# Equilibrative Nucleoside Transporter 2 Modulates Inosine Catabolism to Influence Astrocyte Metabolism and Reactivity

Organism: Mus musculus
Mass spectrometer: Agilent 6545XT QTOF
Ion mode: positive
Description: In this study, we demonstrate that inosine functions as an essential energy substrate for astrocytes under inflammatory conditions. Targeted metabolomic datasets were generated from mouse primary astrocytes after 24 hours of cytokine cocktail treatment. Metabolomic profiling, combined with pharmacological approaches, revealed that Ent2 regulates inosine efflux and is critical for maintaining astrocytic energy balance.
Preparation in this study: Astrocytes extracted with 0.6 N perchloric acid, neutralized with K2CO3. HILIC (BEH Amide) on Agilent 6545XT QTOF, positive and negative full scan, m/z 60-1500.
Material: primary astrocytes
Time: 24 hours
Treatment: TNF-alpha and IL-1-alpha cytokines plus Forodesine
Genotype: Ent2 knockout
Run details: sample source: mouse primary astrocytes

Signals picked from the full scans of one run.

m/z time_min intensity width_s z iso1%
132.012 1.50 9.8e3 8 1 5
284.995 1.50 2.6e3 8 - -
300.968 1.50 1.8e3 8 - -
150.055 1.65 1.8e3 11 - -
143.082 1.67 2.7e4 7 1 6
125.071 1.67 2.0e4 7 1 6
108.044 1.67 3.2e3 8 - -
82.065 1.67 2.4e3 9 - -
84.045 1.67 1.7e3 8 - -
126.055 1.69 3.2e3 8 1 8
109.051 1.69 2.4e3 7 - -
136.063 1.70 4.6e5 8 1 4
119.035 1.70 1.2e4 8 1 7
178.134 1.72 1.6e3 7 - -
116.107 1.73 6.6e3 13 - -
128.953 1.73 2.6e3 17 - -
106.066 1.74 3.2e3 10 1 11
260.186 1.74 2.8e3 9 1 14
99.081 1.76 4.3e3 13 1 8
144.927 1.76 1.9e3 19 - -
268.104 1.79 7.1e3 10 1 11
152.070 1.79 1.1e4 11 1 9
196.082 1.79 2.7e3 8 - -
89.108 1.81 5.9e3 14 - -
112.051 1.82 3.3e3 10 - -
127.123 1.82 2.4e3 15 - -
115.123 1.82 1.7e3 14 - -
114.067 1.83 2.7e5 9 1 3
58.065 1.83 3.0e3 13 - -
146.165 1.84 2.0e4 6 - -
215.223 1.84 1.9e4 5 1 9
84.081 1.84 1.8e4 16 1 5
129.139 1.84 1.3e4 6 1 7
203.223 1.84 9.2e3 5 1 10
72.081 1.84 5.6e3 13 1 11
112.112 1.84 4.7e3 6 1 10
98.096 1.84 3.3e3 16 - -
141.138 1.84 2.3e3 15 - -
158.165 1.84 1.4e4 15 1 9
121.040 1.84 1.1e4 9 1 7
227.223 1.84 1.0e4 11 1 14
227.187 1.84 1.7e3 15 - -
159.028 1.85 9.8e3 5 1 6
118.086 1.86 2.5e3 18 - -
154.134 1.88 6.5e3 4 1 9
224.128 1.88 3.6e3 17 - -
137.046 1.89 4.3e5 4 1 3
110.035 1.89 4.6e3 4 - -
127.073 1.89 3.8e3 4 - -
182.031 1.89 3.5e3 10 - -
94.040 1.89 1.8e3 6 - -
246.170 1.89 3.3e3 5 1 11
119.073 1.89 2.0e3 3 - -
201.087 1.89 2.0e3 4 - -
200.047 1.90 3.3e4 2 1 6
154.042 1.90 1.8e4 2 1 6
52.087 2.06 1.6e3 13 - -
88.064 2.07 3.4e3 12 - -
181.038 2.07 1.7e3 12 - -
177.043 2.08 6.2e3 13 - -
179.040 2.08 6.1e3 13 - -
285.046 2.08 3.3e3 13 - -
105.090 2.08 3.0e3 12 - -
283.050 2.08 1.9e3 14 - -
287.044 2.09 2.1e3 13 - -
340.047 2.09 1.9e3 14 - -
232.043 2.09 1.8e3 14 - -
338.050 2.09 2.4e3 14 - -
112.051 2.11 1.6e3 6 - -
183.996 2.12 2.1e3 5 - -
181.999 2.12 1.8e3 5 - -
615.403 2.15 1.1e4 5 1 25
97.065 2.15 1.9e3 20 - -
155.081 2.18 1.9e3 6 - -
140.016 2.18 1.7e3 5 - -
186.022 2.19 2.9e4 4 1 6
114.037 2.19 1.9e4 4 1 5
230.132 2.19 1.2e4 7 1 10
160.042 2.19 4.5e3 4 1 7
199.054 2.19 3.7e3 5 1 10
144.065 2.19 2.1e3 6 - -
187.090 2.19 1.9e3 7 - -
56.049 2.19 1.9e3 5 - -
217.064 2.19 1.7e5 4 1 5
203.049 2.19 8.5e4 4 1 5
273.175 2.19 7.9e4 6 1 9
100.022 2.19 2.8e4 4 1 4
201.087 2.19 2.2e4 5 1 8
146.027 2.19 1.6e4 5 1 6
172.006 2.19 9.4e3 5 1 7
225.030 2.19 9.2e3 4 1 7
99.055 2.19 8.4e3 5 - -
185.074 2.19 6.9e3 7 1 9
185.038 2.19 5.8e3 5 - -
58.995 2.19 3.2e3 5 - -
223.068 2.19 2.4e3 5 - -
98.060 2.19 1.9e3 6 - -
126.001 2.19 1.9e3 5 - -
73.011 2.19 1.7e3 5 - -
103.054 2.20 3.5e3 6 - -
